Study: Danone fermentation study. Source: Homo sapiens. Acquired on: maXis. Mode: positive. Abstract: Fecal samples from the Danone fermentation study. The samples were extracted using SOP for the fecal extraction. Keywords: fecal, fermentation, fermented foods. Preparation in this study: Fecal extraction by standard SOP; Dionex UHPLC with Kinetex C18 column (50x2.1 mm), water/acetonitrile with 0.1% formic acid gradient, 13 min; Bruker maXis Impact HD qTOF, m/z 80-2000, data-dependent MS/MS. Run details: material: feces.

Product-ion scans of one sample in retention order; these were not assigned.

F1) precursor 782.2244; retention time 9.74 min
[782.218,999]
[87.044,393]
[737.508,372]
[496.334,313]
[467.313,309]
[117.089,270]
[779.509,268]
[621.413,252]
[525.348,245]
[409.276,234]
[389.257,227]
[447.298,227]
[101.097,225]
[233.177,218]

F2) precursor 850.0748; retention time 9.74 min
[850.074,999]
[847.089,319]
[847.590,276]
[827.066,153]
[365.134,139]
[826.581,137]
[846.078,116]
[846.582,116]
[848.116,116]
[808.005,112]
[337.100,98]
[827.568,91]
[797.541,89]
[648.111,81]

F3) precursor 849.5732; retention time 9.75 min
[849.573,999]
[847.597,436]
[847.100,306]
[845.598,100]
[846.094,83]
[846.579,74]
[87.043,69]
[365.137,69]
[846.902,52]
[337.105,46]
[846.248,45]
[157.121,43]
[847.502,43]
[847.915,43]

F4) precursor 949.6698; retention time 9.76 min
[117.090,999]
[175.135,589]
[233.178,571]
[87.044,540]
[244.167,512]
[945.636,453]
[946.149,363]
[302.707,350]
[291.219,279]
[621.426,273]
[418.288,254]
[302.209,239]
[563.382,230]
[946.648,230]

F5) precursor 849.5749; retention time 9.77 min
[849.572,999]
[847.604,455]
[847.095,335]
[846.582,88]
[157.126,70]
[87.044,69]
[337.105,57]
[827.074,56]
[846.118,49]
[747.475,48]
[845.086,48]
[847.897,47]
[215.165,46]
[81.031,46]

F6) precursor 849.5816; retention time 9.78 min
[849.576,999]
[847.096,250]
[847.599,205]
[826.577,76]
[845.571,76]
[847.239,70]
[337.111,62]
[99.081,57]
[845.088,50]
[545.363,48]
[235.161,44]
[798.055,37]
[847.927,36]
[117.090,36]

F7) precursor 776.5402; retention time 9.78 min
[117.089,999]
[438.284,584]
[496.334,510]
[737.497,495]
[99.080,480]
[247.828,467]
[621.417,464]
[267.179,449]
[305.868,443]
[175.134,433]
[447.292,363]
[409.779,350]
[554.371,350]
[157.120,347]

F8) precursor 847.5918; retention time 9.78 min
[847.601,999]
[844.570,909]
[845.084,744]
[843.574,615]
[844.066,525]
[827.066,464]
[845.584,392]
[291.213,248]
[826.573,248]
[337.106,241]
[157.121,237]
[821.047,216]
[845.240,187]
[533.327,180]

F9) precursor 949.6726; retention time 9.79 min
[87.044,999]
[117.090,544]
[175.134,481]
[244.167,478]
[795.555,415]
[945.631,359]
[505.337,346]
[99.082,300]
[679.466,290]
[100.084,287]
[200.119,287]
[899.275,280]
[331.229,247]
[621.406,241]

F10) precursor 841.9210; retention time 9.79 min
[841.911,999]
[783.876,326]
[840.266,280]
[784.209,245]
[337.107,182]
[783.550,168]
[839.931,139]
[175.131,105]
[784.540,102]
[87.045,95]
[233.177,67]
[438.286,67]
[467.302,65]
[338.112,59]

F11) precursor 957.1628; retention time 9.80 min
[957.162,999]
[87.044,749]
[936.628,442]
[937.135,439]
[911.649,201]
[505.342,195]
[563.376,185]
[175.134,175]
[899.948,169]
[233.175,161]
[954.671,159]
[371.239,147]
[389.253,138]
[475.280,134]

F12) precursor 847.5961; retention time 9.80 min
[844.058,999]
[844.571,708]
[847.598,546]
[843.555,476]
[845.083,371]
[845.574,363]
[87.045,319]
[827.068,286]
[846.095,180]
[365.137,178]
[843.245,157]
[157.122,152]
[845.715,129]
[806.537,111]

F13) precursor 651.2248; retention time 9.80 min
[648.106,999]
[648.441,964]
[648.777,599]
[337.105,570]
[649.110,222]
[647.757,120]
[338.107,81]
[649.454,74]
[647.425,53]

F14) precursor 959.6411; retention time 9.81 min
[959.641,999]
[957.661,305]
[957.164,233]
[937.145,75]
[936.633,59]
[87.043,44]
[937.645,39]
[737.500,38]
[955.195,33]
[175.135,32]
[117.089,27]
[956.990,27]
[956.218,24]
[563.382,24]

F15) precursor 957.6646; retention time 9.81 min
[957.662,999]
[87.043,656]
[937.142,467]
[954.688,349]
[936.620,341]
[937.634,307]
[936.655,269]
[853.577,219]
[737.498,191]
[955.173,166]
[795.558,162]
[796.536,162]
[505.334,152]
[233.171,150]

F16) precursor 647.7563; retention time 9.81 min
[337.102,999]
[647.757,498]
[267.177,203]
[338.102,119]
[247.832,103]
[186.123,101]
[621.417,101]
[87.044,95]
[389.249,88]
[117.092,82]
[175.132,79]
[632.432,76]
[467.808,71]
[447.294,70]

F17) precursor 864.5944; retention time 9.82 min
[864.591,999]
[860.910,312]
[860.581,225]
[861.255,197]
[862.122,144]
[861.581,132]
[841.919,111]
[860.257,106]
[862.622,95]
[157.123,91]
[87.043,90]
[365.131,77]
[445.237,75]
[784.214,71]

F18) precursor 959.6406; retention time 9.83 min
[959.635,999]
[957.662,307]
[957.162,280]
[937.136,113]
[87.044,107]
[936.635,61]
[203.125,43]
[117.090,37]
[955.685,33]
[957.049,29]
[958.002,28]
[957.345,28]
[956.198,27]
[955.192,24]

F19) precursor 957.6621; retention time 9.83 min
[957.662,999]
[87.044,793]
[937.137,474]
[936.629,392]
[937.649,250]
[954.669,210]
[81.031,194]
[955.696,191]
[938.144,187]
[417.241,172]
[447.296,165]
[117.091,121]
[505.331,121]
[316.208,119]

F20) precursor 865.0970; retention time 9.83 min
[865.098,999]
[862.630,282]
[863.571,256]
[861.587,225]
[861.251,205]
[862.120,158]
[860.906,133]
[87.043,102]
[860.581,85]
[117.091,83]
[863.105,83]
[841.929,82]
[783.893,69]
[784.214,66]

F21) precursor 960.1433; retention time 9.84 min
[960.144,999]
[957.664,354]
[957.169,292]
[958.176,260]
[937.137,83]
[937.640,50]
[936.636,40]
[87.044,36]
[956.200,30]
[958.309,22]
[200.123,21]
[679.461,20]
[88.049,19]
[203.123,18]

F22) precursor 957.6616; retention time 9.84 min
[957.664,999]
[87.044,617]
[936.627,314]
[937.141,261]
[937.632,254]
[81.031,194]
[955.689,184]
[954.681,182]
[938.139,179]
[955.180,156]
[117.090,155]
[255.159,124]
[261.169,107]
[853.590,96]

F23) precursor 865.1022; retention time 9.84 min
[865.104,999]
[863.582,138]
[862.614,130]
[861.242,115]
[860.921,114]
[863.122,105]
[861.597,95]
[862.119,76]
[785.543,71]
[861.939,70]
[862.267,70]
[157.122,62]
[365.135,58]
[841.911,53]

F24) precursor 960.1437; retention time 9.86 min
[960.143,999]
[957.666,288]
[957.165,234]
[958.174,218]
[937.140,65]
[87.044,56]
[937.643,56]
[936.636,52]
[957.328,28]
[938.147,21]
[957.069,19]
[417.248,19]
[956.344,17]
[939.620,16]

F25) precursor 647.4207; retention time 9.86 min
[647.427,999]
[337.104,968]
[338.109,167]
[81.031,149]
[215.143,98]
[87.044,91]
[233.171,86]
[117.089,77]
[409.263,75]
[645.762,72]
[380.754,67]
[612.917,66]
[247.832,64]
[175.133,63]

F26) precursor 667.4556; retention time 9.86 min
[667.455,999]
[665.824,214]
[664.473,108]
[186.123,93]
[87.046,88]
[648.445,88]
[117.091,83]
[665.474,78]
[622.524,62]
[665.333,62]
[273.191,57]
[175.135,55]
[337.101,53]
[665.445,45]

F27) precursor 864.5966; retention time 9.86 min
[864.607,999]
[860.922,389]
[862.629,240]
[860.590,237]
[860.244,178]
[862.123,159]
[841.581,142]
[365.141,132]
[157.129,119]
[861.278,94]
[862.274,82]
[862.059,70]
[861.602,65]
[862.790,62]

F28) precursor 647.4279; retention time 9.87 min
[337.106,999]
[647.431,800]
[338.110,115]
[186.126,85]
[87.047,78]
[229.147,65]
[200.117,61]
[81.030,60]
[331.217,49]
[203.131,43]
[101.100,41]
[302.711,41]
[467.319,41]
[645.417,40]

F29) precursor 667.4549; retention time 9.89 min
[667.456,999]
[117.091,133]
[175.134,99]
[81.032,89]
[325.217,72]
[99.079,64]
[302.212,59]
[157.125,57]
[665.804,53]
[305.875,51]
[244.168,48]
[215.145,48]
[247.830,45]
[665.511,41]

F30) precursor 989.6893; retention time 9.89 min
[989.689,999]
[987.725,78]
[987.188,73]
[117.094,67]
[986.164,61]
[190.913,57]
[986.706,56]
[337.112,54]
[365.142,47]
[961.660,46]
[145.906,42]
[764.549,42]
[295.862,41]
[783.524,41]

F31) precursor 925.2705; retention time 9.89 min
[922.013,999]
[299.064,247]
[355.066,203]
[923.008,200]
[371.101,177]
[87.044,152]
[445.125,136]
[789.991,136]
[359.028,122]
[565.972,108]
[223.065,106]
[281.052,102]
[225.043,91]
[677.970,85]

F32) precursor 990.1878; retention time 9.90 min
[990.189,999]
[988.678,320]
[987.216,284]
[987.703,247]
[986.681,111]
[338.106,105]
[988.207,73]
[987.123,70]
[960.647,61]
[389.258,60]
[117.089,58]
[175.134,57]
[255.167,47]
[960.139,46]

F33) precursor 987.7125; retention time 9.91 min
[987.701,999]
[959.645,296]
[87.044,289]
[986.195,260]
[337.111,252]
[985.219,202]
[984.228,184]
[81.032,177]
[901.597,170]
[985.677,159]
[902.097,141]
[175.137,137]
[649.188,137]
[783.545,137]

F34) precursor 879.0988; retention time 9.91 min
[879.097,999]
[876.613,472]
[337.105,265]
[876.116,222]
[856.095,177]
[864.272,149]
[875.111,140]
[877.131,116]
[438.271,110]
[447.293,110]
[783.842,107]
[143.082,104]
[370.235,100]
[293.203,97]

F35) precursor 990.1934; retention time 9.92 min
[990.188,999]
[987.208,239]
[988.679,219]
[987.711,160]
[986.190,76]
[988.217,70]
[117.091,55]
[986.681,55]
[365.134,45]
[175.134,44]
[795.538,42]
[87.045,37]
[966.168,33]
[987.485,26]

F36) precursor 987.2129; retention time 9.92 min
[987.210,999]
[203.126,321]
[331.725,294]
[117.090,275]
[985.212,267]
[966.660,213]
[487.320,197]
[984.697,194]
[87.044,182]
[783.528,182]
[190.903,159]
[677.424,147]
[795.560,147]
[99.079,143]

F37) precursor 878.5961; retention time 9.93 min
[878.598,999]
[876.626,284]
[876.132,197]
[855.605,139]
[874.154,120]
[99.081,102]
[337.113,91]
[856.087,90]
[874.625,73]
[226.947,71]
[783.548,71]
[875.581,69]
[876.688,63]
[783.864,62]

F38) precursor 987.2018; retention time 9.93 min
[987.211,999]
[621.425,268]
[87.042,265]
[795.545,195]
[563.370,186]
[984.749,183]
[985.253,180]
[233.181,145]
[175.134,142]
[966.149,142]
[427.298,139]
[984.206,139]
[117.093,135]
[505.332,135]

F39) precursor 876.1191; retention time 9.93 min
[873.079,999]
[872.578,931]
[873.578,860]
[874.090,746]
[874.610,560]
[876.129,482]
[157.120,400]
[206.142,246]
[873.657,207]
[87.043,175]
[873.187,150]
[705.429,146]
[594.269,143]
[837.048,143]

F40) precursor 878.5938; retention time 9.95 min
[878.600,999]
[876.619,312]
[876.116,212]
[855.585,123]
[874.595,117]
[875.114,114]
[874.089,90]
[856.104,88]
[875.608,78]
[791.532,69]
[875.557,64]
[148.839,62]
[369.775,58]
[115.073,53]

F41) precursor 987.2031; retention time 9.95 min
[987.206,999]
[87.043,341]
[117.088,306]
[984.720,294]
[965.647,260]
[175.130,245]
[966.659,228]
[99.077,214]
[563.380,193]
[365.148,188]
[255.155,170]
[291.212,159]
[505.328,153]
[902.094,150]

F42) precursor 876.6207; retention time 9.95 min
[873.071,999]
[874.111,956]
[873.591,665]
[876.623,614]
[874.603,543]
[872.574,511]
[855.597,354]
[157.121,299]
[856.101,240]
[875.098,216]
[333.184,181]
[867.952,181]
[343.206,173]
[826.573,161]

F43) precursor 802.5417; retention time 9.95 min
[802.539,999]
[800.548,615]
[800.884,422]
[783.866,320]
[87.042,260]
[784.216,223]
[175.138,169]
[247.158,148]
[783.543,145]
[794.913,140]
[796.549,129]
[311.876,126]
[673.811,121]
[799.536,110]

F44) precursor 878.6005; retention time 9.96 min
[878.598,999]
[876.627,340]
[876.127,266]
[855.598,90]
[874.590,65]
[115.075,60]
[157.122,54]
[87.041,45]
[875.127,42]
[79.066,39]
[100.085,37]
[216.921,36]
[560.519,36]
[820.571,36]

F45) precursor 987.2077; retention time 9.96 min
[987.204,999]
[984.716,194]
[795.544,177]
[87.044,157]
[233.177,157]
[984.188,150]
[621.418,148]
[985.224,146]
[117.092,132]
[200.120,130]
[316.205,122]
[969.413,109]
[854.558,107]
[99.080,99]

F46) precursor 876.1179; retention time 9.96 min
[873.074,999]
[872.586,984]
[873.587,972]
[876.114,746]
[874.110,436]
[874.603,398]
[855.605,321]
[850.089,302]
[157.124,276]
[81.032,203]
[158.129,203]
[874.210,203]
[827.564,199]
[856.069,188]

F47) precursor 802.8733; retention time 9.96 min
[800.887,999]
[801.232,665]
[783.872,567]
[87.044,491]
[337.099,436]
[800.546,381]
[783.535,317]
[784.546,313]
[784.209,275]
[798.901,250]
[175.129,220]
[583.388,199]
[800.018,195]
[101.068,190]

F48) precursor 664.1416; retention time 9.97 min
[186.125,999]
[267.179,779]
[215.146,637]
[87.044,625]
[175.132,625]
[117.090,574]
[81.031,562]
[467.309,543]
[228.819,519]
[99.081,507]
[247.827,484]
[389.262,425]
[313.197,389]
[447.292,378]

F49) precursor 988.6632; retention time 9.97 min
[988.660,999]
[986.186,391]
[986.686,378]
[87.044,171]
[965.653,77]
[966.166,77]
[966.658,67]
[175.132,64]
[337.104,58]
[984.716,46]
[621.414,42]
[795.547,40]
[99.082,36]
[986.609,34]

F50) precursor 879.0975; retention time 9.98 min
[879.098,999]
[876.116,373]
[876.617,262]
[337.108,124]
[856.074,99]
[877.127,84]
[157.125,73]
[856.606,57]
[315.878,53]
[365.126,46]
[855.601,43]
[783.868,40]
[338.101,40]
[875.115,38]

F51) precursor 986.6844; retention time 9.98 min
[986.686,999]
[117.091,397]
[87.044,286]
[966.155,232]
[984.195,232]
[965.657,218]
[737.509,187]
[984.694,168]
[795.547,156]
[911.627,154]
[966.653,142]
[983.697,132]
[203.130,123]
[337.099,119]

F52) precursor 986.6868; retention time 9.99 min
[986.687,999]
[966.161,409]
[87.044,318]
[966.657,266]
[984.200,240]
[621.424,232]
[965.665,228]
[679.457,226]
[983.705,199]
[853.593,161]
[203.129,155]
[337.106,155]
[984.729,141]
[200.123,135]

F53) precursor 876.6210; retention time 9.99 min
[873.078,999]
[872.576,637]
[873.577,618]
[876.620,500]
[874.091,445]
[874.615,303]
[856.596,231]
[855.599,209]
[843.557,187]
[873.926,162]
[856.079,160]
[157.122,138]
[850.082,125]
[337.108,106]

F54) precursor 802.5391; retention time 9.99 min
[802.539,999]
[800.889,316]
[783.877,238]
[800.567,225]
[784.214,199]
[99.081,185]
[784.871,178]
[87.043,136]
[783.539,130]
[799.237,125]
[371.250,105]
[117.089,87]
[800.237,83]
[216.130,81]

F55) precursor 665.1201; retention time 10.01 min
[117.092,999]
[215.145,685]
[621.418,558]
[229.144,517]
[233.176,476]
[389.252,473]
[447.297,447]
[244.166,436]
[267.180,433]
[663.458,395]
[81.031,392]
[438.293,380]
[99.079,378]
[175.133,375]

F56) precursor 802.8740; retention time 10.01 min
[802.877,999]
[800.554,489]
[800.885,488]
[783.556,205]
[801.238,156]
[784.209,153]
[203.130,123]
[783.850,104]
[447.310,96]
[200.117,87]
[799.517,87]
[87.044,82]
[798.894,82]
[799.576,74]

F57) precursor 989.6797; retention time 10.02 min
[989.681,999]
[986.187,219]
[987.708,214]
[987.197,210]
[986.687,174]
[87.044,72]
[966.156,45]
[965.661,35]
[966.690,21]
[563.381,21]
[203.125,20]
[987.604,19]
[987.012,15]
[175.136,15]

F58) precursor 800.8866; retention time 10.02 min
[800.895,999]
[117.093,425]
[337.111,390]
[783.877,372]
[797.353,307]
[799.259,301]
[229.153,296]
[505.335,278]
[383.265,272]
[783.535,272]
[299.151,266]
[798.908,260]
[799.220,254]
[203.132,248]

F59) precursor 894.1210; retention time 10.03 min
[894.123,999]
[841.924,273]
[892.155,232]
[891.641,209]
[338.109,178]
[841.571,178]
[784.206,158]
[891.141,150]
[337.106,135]
[87.043,125]
[890.258,117]
[882.638,105]
[186.126,97]
[417.249,92]

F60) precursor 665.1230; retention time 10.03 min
[117.091,999]
[447.293,971]
[87.044,911]
[621.423,817]
[505.334,739]
[215.150,718]
[661.452,696]
[371.245,651]
[81.031,640]
[325.218,591]
[663.468,585]
[247.834,574]
[233.171,568]
[389.247,558]

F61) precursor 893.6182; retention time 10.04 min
[893.624,999]
[891.132,231]
[891.628,160]
[842.267,134]
[177.120,121]
[783.869,97]
[99.080,95]
[357.764,88]
[90.982,84]
[802.561,82]
[840.611,82]
[852.572,78]
[157.124,76]
[677.512,76]

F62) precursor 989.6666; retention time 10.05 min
[989.677,999]
[986.185,202]
[986.685,191]
[987.193,179]
[987.705,159]
[87.043,55]
[966.158,41]
[117.092,23]
[966.666,22]
[200.123,22]
[987.619,20]
[81.031,20]
[965.640,20]
[967.150,19]

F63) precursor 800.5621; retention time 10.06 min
[87.044,999]
[81.031,560]
[197.113,479]
[783.529,385]
[325.229,358]
[784.550,331]
[784.210,324]
[313.190,317]
[337.105,317]
[380.748,317]
[235.167,311]
[796.286,311]
[798.911,297]
[305.871,290]

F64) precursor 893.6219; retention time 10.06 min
[893.620,999]
[891.143,143]
[891.651,101]
[337.108,73]
[840.927,65]
[842.266,61]
[662.888,57]
[884.143,56]
[841.589,52]
[157.126,50]
[487.311,50]
[783.859,49]
[235.160,45]
[481.821,44]

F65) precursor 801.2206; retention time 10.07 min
[801.227,999]
[87.043,729]
[799.555,587]
[796.991,360]
[783.547,335]
[359.203,300]
[798.910,300]
[799.254,296]
[316.208,287]
[738.508,262]
[229.138,219]
[786.861,219]
[117.089,197]
[383.260,189]

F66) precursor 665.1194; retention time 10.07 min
[117.092,999]
[621.403,758]
[447.287,738]
[438.290,727]
[663.472,707]
[81.031,702]
[273.186,692]
[228.822,656]
[325.218,604]
[186.127,538]
[267.179,533]
[505.339,481]
[175.132,456]
[233.174,435]

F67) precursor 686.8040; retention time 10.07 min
[686.803,999]
[247.160,274]
[684.959,257]
[175.131,180]
[117.092,152]
[380.250,141]
[190.905,136]
[667.785,133]
[667.453,125]
[668.113,122]
[669.333,122]
[157.118,119]
[603.415,119]
[685.113,119]

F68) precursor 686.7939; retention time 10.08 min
[667.469,999]
[684.471,861]
[175.133,633]
[684.814,603]
[117.093,593]
[667.783,583]
[331.225,554]
[667.130,524]
[685.141,494]
[337.105,475]
[668.120,445]
[115.076,416]
[684.956,416]
[233.190,396]

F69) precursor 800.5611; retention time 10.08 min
[87.044,999]
[797.553,434]
[233.173,412]
[117.089,337]
[145.087,331]
[400.960,309]
[81.030,266]
[649.406,266]
[798.857,261]
[467.324,255]
[795.542,250]
[783.546,228]
[429.283,223]
[344.217,217]

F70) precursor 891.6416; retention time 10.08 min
[891.634,999]
[175.138,375]
[489.302,327]
[586.414,297]
[87.044,291]
[88.050,285]
[783.325,236]
[873.083,230]
[889.643,230]
[186.127,218]
[335.251,212]
[667.457,212]
[367.142,206]
[887.655,206]

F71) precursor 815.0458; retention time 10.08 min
[815.045,999]
[812.046,390]
[229.142,255]
[337.097,228]
[813.053,222]
[175.133,215]
[87.045,192]
[812.230,192]
[325.125,162]
[117.088,155]
[308.964,155]
[173.156,152]
[811.511,149]
[812.593,149]

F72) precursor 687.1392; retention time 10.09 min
[685.431,999]
[687.132,768]
[667.457,202]
[190.901,159]
[643.431,140]
[186.128,138]
[387.231,132]
[683.447,113]
[684.455,102]
[684.798,102]
[685.148,95]
[670.975,91]
[118.093,84]
[247.826,84]

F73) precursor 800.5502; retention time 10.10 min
[87.042,999]
[800.549,781]
[175.130,706]
[99.078,697]
[258.165,630]
[796.551,630]
[417.261,529]
[240.972,445]
[737.489,437]
[101.095,403]
[203.127,403]
[798.910,403]
[632.938,395]
[759.518,395]

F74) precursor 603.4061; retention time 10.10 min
[603.404,999]
[601.539,247]
[117.090,84]
[325.282,78]
[337.105,74]
[429.002,68]
[87.040,66]
[80.945,65]
[172.040,65]
[203.081,61]
[162.995,59]
[407.745,57]
[591.844,57]
[536.107,55]

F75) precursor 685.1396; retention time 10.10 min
[683.444,999]
[365.134,841]
[117.090,736]
[247.832,736]
[229.149,697]
[101.069,670]
[99.080,591]
[666.756,591]
[339.115,578]
[681.766,565]
[203.133,552]
[682.576,552]
[367.146,539]
[175.143,526]

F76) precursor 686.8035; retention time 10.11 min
[686.799,999]
[667.451,116]
[684.478,112]
[233.179,100]
[215.143,99]
[685.159,95]
[175.133,89]
[683.549,85]
[563.393,76]
[117.091,74]
[255.155,69]
[679.468,67]
[356.235,65]
[87.043,57]

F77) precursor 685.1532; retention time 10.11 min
[157.124,999]
[337.109,833]
[313.197,805]
[186.125,749]
[233.180,708]
[682.807,680]
[203.130,652]
[244.160,597]
[467.314,583]
[175.133,541]
[284.875,541]
[286.869,528]
[128.014,513]
[190.905,513]

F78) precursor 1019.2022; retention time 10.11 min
[1019.201,999]
[1017.688,801]
[1015.694,282]
[117.093,227]
[337.109,195]
[1016.228,168]
[990.182,149]
[1016.048,138]
[988.685,135]
[831.142,133]
[970.956,114]
[229.144,103]
[686.446,103]
[1016.735,100]

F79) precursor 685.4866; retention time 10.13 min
[117.090,999]
[683.484,672]
[267.173,636]
[99.078,572]
[667.440,572]
[247.829,536]
[302.206,527]
[389.250,527]
[496.322,527]
[466.810,500]
[683.818,491]
[409.258,481]
[325.213,472]
[351.217,445]

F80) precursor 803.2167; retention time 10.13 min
[803.218,999]
[801.221,593]
[800.888,450]
[801.563,311]
[800.555,284]
[200.120,140]
[267.178,95]
[795.895,94]
[81.031,89]
[87.043,81]
[783.878,78]
[229.144,69]
[784.210,69]
[799.878,67]

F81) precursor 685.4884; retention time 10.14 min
[685.482,999]
[117.090,919]
[244.170,544]
[683.484,415]
[175.134,405]
[186.123,395]
[667.469,365]
[87.043,325]
[305.878,325]
[233.175,315]
[215.148,310]
[325.222,300]
[683.839,290]
[354.233,285]

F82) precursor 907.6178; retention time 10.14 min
[907.616,999]
[905.137,241]
[903.609,143]
[884.605,139]
[904.613,137]
[905.634,133]
[87.045,115]
[863.571,109]
[157.120,93]
[175.135,91]
[215.170,87]
[874.607,87]
[904.144,76]
[675.962,72]

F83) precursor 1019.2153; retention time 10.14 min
[1017.682,999]
[1019.208,862]
[1016.230,270]
[1015.709,176]
[1017.246,119]
[87.041,113]
[994.681,106]
[1016.671,93]
[1015.188,89]
[117.092,83]
[995.185,77]
[1017.597,75]
[1016.746,74]
[287.194,63]

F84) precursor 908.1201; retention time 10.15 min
[908.120,999]
[905.634,290]
[905.147,141]
[906.147,128]
[885.103,100]
[903.611,97]
[885.622,90]
[337.103,76]
[904.139,74]
[904.620,71]
[864.571,64]
[157.123,62]
[884.625,62]
[904.571,60]

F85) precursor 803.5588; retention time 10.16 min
[803.555,999]
[801.563,633]
[800.887,484]
[800.549,480]
[801.224,469]
[87.044,384]
[801.888,272]
[799.910,153]
[319.217,124]
[796.541,119]
[783.876,113]
[784.204,113]
[783.542,107]
[800.051,97]

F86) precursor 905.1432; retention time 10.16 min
[902.103,999]
[902.599,911]
[901.603,873]
[903.134,435]
[885.114,417]
[905.139,386]
[903.630,277]
[879.098,266]
[226.949,217]
[641.428,182]
[894.867,154]
[87.044,151]
[353.227,147]
[880.103,147]

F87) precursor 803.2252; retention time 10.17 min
[803.223,999]
[801.564,230]
[800.554,228]
[801.229,220]
[800.885,185]
[87.044,105]
[175.132,81]
[117.090,57]
[799.588,45]
[795.554,41]
[215.143,40]
[799.546,39]
[801.043,39]
[679.455,37]

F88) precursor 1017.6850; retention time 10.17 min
[1017.683,999]
[1015.699,265]
[1015.201,262]
[87.045,210]
[203.129,98]
[995.179,87]
[81.032,70]
[186.122,66]
[1013.751,65]
[117.091,61]
[994.670,58]
[233.177,57]
[995.679,57]
[882.584,53]

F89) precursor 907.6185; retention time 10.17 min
[907.620,999]
[905.642,253]
[905.143,208]
[884.618,186]
[904.619,137]
[863.587,105]
[903.142,88]
[903.958,76]
[904.970,72]
[864.581,68]
[337.107,67]
[371.241,63]
[429.273,59]
[887.124,59]

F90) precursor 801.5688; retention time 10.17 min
[801.580,999]
[799.244,855]
[87.044,628]
[737.500,597]
[799.474,566]
[496.331,540]
[784.213,427]
[261.178,402]
[344.902,402]
[175.145,396]
[305.867,396]
[799.534,390]
[505.325,383]
[796.555,364]

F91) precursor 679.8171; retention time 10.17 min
[365.137,999]
[337.105,491]
[677.405,288]
[366.138,239]
[338.103,83]
[676.458,71]
[117.092,68]
[677.129,68]
[81.031,57]
[87.045,52]
[175.132,48]
[438.793,42]
[676.769,41]
[203.129,38]
